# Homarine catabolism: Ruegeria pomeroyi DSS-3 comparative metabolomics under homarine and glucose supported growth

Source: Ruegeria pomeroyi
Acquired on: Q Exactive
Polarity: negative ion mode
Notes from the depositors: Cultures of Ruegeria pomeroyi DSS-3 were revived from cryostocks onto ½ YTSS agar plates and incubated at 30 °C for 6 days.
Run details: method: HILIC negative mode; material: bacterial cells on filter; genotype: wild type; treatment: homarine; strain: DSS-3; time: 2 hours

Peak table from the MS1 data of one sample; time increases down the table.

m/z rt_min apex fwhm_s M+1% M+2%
320.0582 9.46 9.1e4 11 - -
113.0345 9.46 5.0e4 18 - -
115.0025 9.46 3.8e4 5 - -
65.0133 9.48 2.4e5 4 - -
110.0348 9.48 1.5e5 20 - -
311.9122 9.48 1.2e5 60 - -
113.0709 9.48 1.0e5 15 - -
61.9981 9.48 5.7e4 11 - -
277.0865 9.48 4.2e4 9 - -
111.0552 9.49 1.4e5 21 - -
122.0348 9.49 1.2e5 12 - -
107.0370 9.49 4.9e4 18 - -
115.0865 9.51 3.7e5 16 - -
219.0328 9.51 1.1e5 14 - -
61.0161 9.51 8.5e4 7 - -
142.0630 9.51 4.1e4 13 - -
84.0443 9.53 8.1e4 17 - -
167.0567 9.53 7.0e4 11 - -
329.1528 9.53 6.3e4 10 - -
276.9917 9.53 5.4e4 15 - -
207.0505 9.53 5.0e4 13 - -
203.0924 9.53 3.7e4 7 - -
246.0571 9.54 4.2e5 72 14 -
139.0503 9.54 1.6e5 10 - -
108.9008 9.54 1.2e5 49 - -
88.9868 9.54 7.8e4 40 - -
173.0457 9.54 6.7e4 15 - -
137.0346 9.54 6.0e4 4 - -
126.0298 9.54 6.0e4 10 - -
121.0397 9.54 5.2e4 13 - -
123.9566 9.54 3.6e4 21 - -
333.0428 9.54 3.4e4 6 - -
130.9562 9.56 4.0e5 20 - -
160.0742 9.56 3.5e5 16 - -
217.0357 9.56 3.1e5 15 - -
145.0510 9.56 2.9e5 19 - -
134.0350 9.56 1.8e5 15 - -
163.0617 9.56 1.7e5 12 - -
136.0506 9.56 1.6e5 12 - -
157.0511 9.56 1.4e5 14 - -
107.0432 9.56 1.4e5 29 - -
274.9950 9.56 8.4e4 9 - -
84.9894 9.56 6.8e4 38 - -
116.0342 9.56 6.1e4 52 - -
198.0779 9.56 6.0e4 15 - -
301.9827 9.56 5.4e4 21 - -
203.1033 9.56 4.8e4 7 - -
65.0133 9.57 2.0e5 7 - -
66.0085 9.57 1.2e5 14 - -
93.0082 9.57 8.4e4 16 - -
69.0082 9.57 6.2e4 10 - -
108.9186 9.57 4.3e4 16 - -
252.9415 9.59 6.0e4 33 - -
129.0376 9.59 4.3e4 21 - -
128.0091 9.59 4.1e4 22 - -
154.0170 9.60 9.6e4 18 - -
330.1657 9.60 7.1e4 19 - -
250.0488 9.60 4.9e4 53 - -
123.9482 9.60 4.0e4 16 - -
216.0884 9.60 4.0e4 12 - -
183.0153 9.62 7.9e4 17 - -
61.0170 9.62 7.3e4 17 - -
170.9961 9.62 5.7e4 21 - -
259.9208 9.62 5.6e4 17 - -
332.9158 9.64 3.6e5 60 - -
314.9054 9.64 2.2e5 61 - -
96.9209 9.64 2.0e5 34 - -
117.0181 9.64 1.9e5 58 - -
248.0538 9.64 1.8e5 72 - -
193.9785 9.64 1.2e5 29 - -
390.8859 9.64 7.3e4 36 - -
226.8453 9.64 5.8e4 25 - -
103.0025 9.64 5.8e4 11 - -
166.0124 9.64 5.1e4 10 - -
303.9798 9.64 5.0e4 9 - -
146.0350 9.64 4.7e4 23 - -
202.0729 9.64 4.5e4 9 - -
182.0313 9.65 2.2e5 15 - -
74.9389 9.65 1.4e5 40 - -
112.9981 9.65 1.1e5 35 - -
89.9685 9.65 8.3e4 35 - -
202.9972 9.65 7.5e4 16 - -
125.9453 9.65 4.1e4 10 - -
168.0173 9.67 8.9e4 14 - -
406.9024 9.67 4.1e4 13 - -
121.0433 9.68 5.9e4 36 - -
124.0141 9.68 3.9e4 9 - -
88.0028 9.70 3.9e5 26 - -
112.9844 9.72 4.4e5 69 - -
110.8978 9.75 7.0e4 66 - -
329.9226 9.76 1.9e5 59 - -
257.9247 9.76 7.1e4 19 - -
144.8687 9.76 7.0e4 12 - -
333.9157 9.76 5.5e4 39 - -
245.1142 9.78 3.3e5 10 13 -
149.0446 9.78 2.4e5 14 - -
68.9945 9.78 7.5e4 52 - -
172.0276 9.81 5.3e4 4 - -
128.8911 9.81 4.6e4 15 - -
207.0294 9.82 1.0e5 10 - -
